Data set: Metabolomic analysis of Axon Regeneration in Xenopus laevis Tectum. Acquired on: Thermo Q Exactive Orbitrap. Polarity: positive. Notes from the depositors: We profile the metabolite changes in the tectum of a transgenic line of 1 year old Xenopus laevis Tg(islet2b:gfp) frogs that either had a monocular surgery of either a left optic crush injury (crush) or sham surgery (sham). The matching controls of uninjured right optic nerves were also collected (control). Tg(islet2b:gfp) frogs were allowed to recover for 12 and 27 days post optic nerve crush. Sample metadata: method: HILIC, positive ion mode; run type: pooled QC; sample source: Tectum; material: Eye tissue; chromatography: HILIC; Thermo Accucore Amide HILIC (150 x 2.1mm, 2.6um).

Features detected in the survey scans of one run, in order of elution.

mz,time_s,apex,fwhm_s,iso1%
212.9853,260,1.1e5,14,-
138.0909,260,1.0e5,33,-
300.2767,260,1.0e5,7,-
192.1223,260,1.0e5,46,-
154.0848,260,1.0e5,6,-
183.1122,260,9.7e4,7,-
150.0769,260,9.6e4,7,-
973.5993,260,8.9e4,23,-
402.2318,260,8.7e4,7,-
312.2157,260,8.6e4,9,-
708.4867,260,8.5e4,16,-
346.3090,260,8.4e4,12,-
314.1797,260,8.3e4,18,-
200.9959,260,8.2e4,33,-
114.1043,260,7.7e4,11,-
444.3301,260,7.3e4,23,-
585.3723,260,7.3e4,9,-
206.0768,260,7.0e4,15,-
174.1483,260,6.9e4,35,-
291.2153,260,6.8e4,30,-
85.0400,260,6.6e4,99,-
180.1741,260,6.6e4,9,-
128.1179,260,6.6e4,27,-
115.0501,260,6.5e4,81,-
154.0970,260,6.4e4,22,-
565.3597,260,6.3e4,8,-
286.3092,260,6.1e4,14,-
477.3076,260,6.1e4,14,-
490.2839,260,6.1e4,17,-
209.1206,260,5.8e4,20,-
239.1479,260,5.8e4,11,-
156.1127,260,5.6e4,18,-
197.1279,260,5.4e4,10,-
276.2159,260,5.2e4,16,-
154.9767,260,4.9e4,9,-
252.1432,260,4.5e4,19,-
184.0449,260,4.4e4,14,-
238.1640,260,4.4e4,20,-
333.3331,261,2.2e5,7,-
200.0223,261,2.0e5,29,-
256.1744,261,1.8e5,70,-
170.1227,261,1.3e5,16,-
149.0817,261,1.2e5,91,-
237.0295,261,1.1e5,18,-
488.3564,261,1.1e5,7,-
664.4606,261,9.0e4,8,-
132.1380,261,8.0e4,7,-
140.0944,261,7.1e4,22,-
131.1176,261,6.4e4,27,-
328.2316,261,6.3e4,34,-
137.1069,261,6.2e4,18,-
142.1335,261,5.4e4,10,-
98.0795,261,5.3e4,42,-
186.1482,261,4.7e4,22,-
216.1951,261,3.8e4,16,-
553.0185,261,3.5e4,7,-
81.0459,262,2.2e5,7,-
83.0580,262,2.2e5,8,-
75.0939,262,7.9e4,33,-
85.0674,262,6.4e4,35,-
83.0470,262,4.8e4,10,-
89.0712,262,4.3e4,25,-
169.0966,263,1.4e5,21,-
150.1120,263,9.8e4,22,-
190.1067,263,8.6e4,40,-
256.0241,263,8.5e4,11,-
326.0731,263,6.1e4,15,-
140.0013,263,4.5e4,14,-
244.0919,263,4.4e4,17,-
386.2370,263,4.2e4,14,-
84.0811,264,2.1e5,91,-
83.0683,264,1.1e5,16,-
123.0682,264,7.1e4,7,-
83.0743,264,5.5e4,11,-
190.1431,264,4.7e4,75,-
212.1485,265,3.9e5,92,-
134.0808,265,3.2e5,29,-
195.1220,265,2.7e5,96,-
178.1068,265,2.6e5,28,-
160.0963,265,2.2e5,29,-
132.0804,265,1.3e5,50,-
151.0960,265,7.5e4,73,-
150.0909,265,5.8e4,79,-
154.1221,265,4.0e4,30,-
350.3251,266,4.3e4,9,-
286.2366,268,3.9e4,16,-
124.0966,269,1.8e5,85,-
238.1276,269,9.6e4,26,-
141.1130,269,7.2e4,28,-
172.1326,269,5.2e4,19,-
284.1692,269,4.6e4,20,-
110.0964,270,9.0e4,50,-
208.1536,270,7.4e4,44,-
95.0622,270,6.9e4,29,-
140.1065,270,6.4e4,77,-
128.0703,270,3.8e4,17,-
98.0368,270,3.7e4,7,-
104.1352,271,1.5e5,9,-
116.0705,271,9.9e4,67,-
162.1119,271,6.7e4,34,-
242.0520,271,6.1e4,23,-
164.1065,271,5.9e4,17,-
132.0652,271,4.2e4,14,-
278.2679,271,4.1e4,20,-
322.2940,271,3.8e4,17,-
163.1224,271,3.8e4,23,-
134.0727,271,3.7e4,12,-
252.1795,271,3.4e4,13,-
124.0755,272,2.3e5,7,-
302.1950,272,1.8e5,14,-
196.1437,272,1.7e5,7,-
260.0432,272,1.0e5,30,-
342.2109,272,7.3e4,12,-
266.1952,272,5.5e4,31,-
552.3499,272,5.3e4,5,98
82.0655,272,2.4e5,34,-
133.0757,272,1.7e5,92,-
234.1328,272,3.8e4,15,-
83.0528,273,9.5e4,14,-
83.0684,273,8.3e4,18,-
83.0704,273,7.2e4,7,-
224.1848,273,5.3e4,46,-
83.0613,274,3.4e5,13,-
107.0604,274,6.8e4,70,-
207.1121,274,5.9e4,17,-
79.9901,275,3.8e5,21,-
148.1134,275,3.5e5,5,-
148.1326,275,2.2e5,10,-
146.1171,275,1.9e5,4,-
183.1616,275,1.0e5,7,-
537.6745,275,6.4e4,7,-
476.3046,275,5.6e4,11,-
363.1608,275,4.8e4,10,-
326.2523,275,3.8e4,22,-
206.1016,276,1.4e5,12,-
197.0001,276,8.1e4,20,-
152.1276,276,7.6e4,48,-
118.0650,276,6.3e4,32,-
322.2203,276,5.1e4,16,-
122.0962,277,3.5e5,80,-
82.0655,277,2.2e5,5,-
99.0555,277,5.2e4,6,-
124.1118,278,1.7e5,79,-
240.1432,278,1.3e5,69,-
108.0807,278,1.0e5,40,-
96.0576,278,7.6e4,4,-
91.0950,278,4.3e4,9,-
103.0868,278,3.8e4,21,-
687.9312,279,4.5e4,15,-
181.0277,280,2.7e5,7,-
120.0806,280,2.1e5,4,-
108.0682,280,1.2e5,40,-
147.1170,280,1.2e5,9,-
150.1272,280,6.1e4,78,-
432.2784,280,5.3e4,7,-
107.0703,280,5.1e4,17,-
82.0655,281,1.7e5,8,-
83.0687,281,8.3e4,8,-
336.3094,281,4.8e4,14,-
238.1640,281,4.6e4,10,-
789.3331,281,4.4e4,10,-
87.7014,281,3.9e4,12,-
83.0731,281,3.2e4,10,-
103.5134,282,5.9e4,12,-
842.0210,282,5.5e4,20,-
74.1032,282,4.8e4,15,-
886.0476,282,4.2e4,17,-
74.0799,282,4.0e4,19,-
77.0714,284,1.1e5,11,-
223.1725,284,7.6e4,83,-
91.8623,284,5.6e4,25,-
87.7055,284,4.5e4,14,-
110.0712,284,3.8e4,11,-
350.3250,284,3.7e4,9,-
101.0710,285,2.9e5,90,-
104.0705,285,9.3e4,16,-
121.0161,285,6.7e4,10,-
112.1120,285,4.8e4,13,-
286.2365,285,3.8e4,6,-
173.1279,286,8.8e4,10,-
140.1428,286,6.2e4,6,-
148.1134,287,3.6e5,5,-
304.2983,287,2.8e5,4,-
148.1325,287,2.5e5,4,-
199.0003,287,2.4e5,4,-
298.3090,287,2.1e5,4,-
120.1016,287,2.0e5,24,-
253.2111,287,1.6e5,8,-
336.2728,287,1.2e5,4,-
107.1144,287,9.0e4,11,-
139.0859,287,5.2e4,12,-
323.2293,287,5.1e4,3,-
164.1275,287,5.0e4,36,-
87.7046,287,4.4e4,19,-
258.1689,287,3.7e4,22,-
99.0554,287,3.2e4,16,-
182.1381,289,5.4e4,13,-
128.1067,289,4.2e4,15,-
122.0962,290,2.9e5,5,-
206.1016,290,1.1e5,6,-
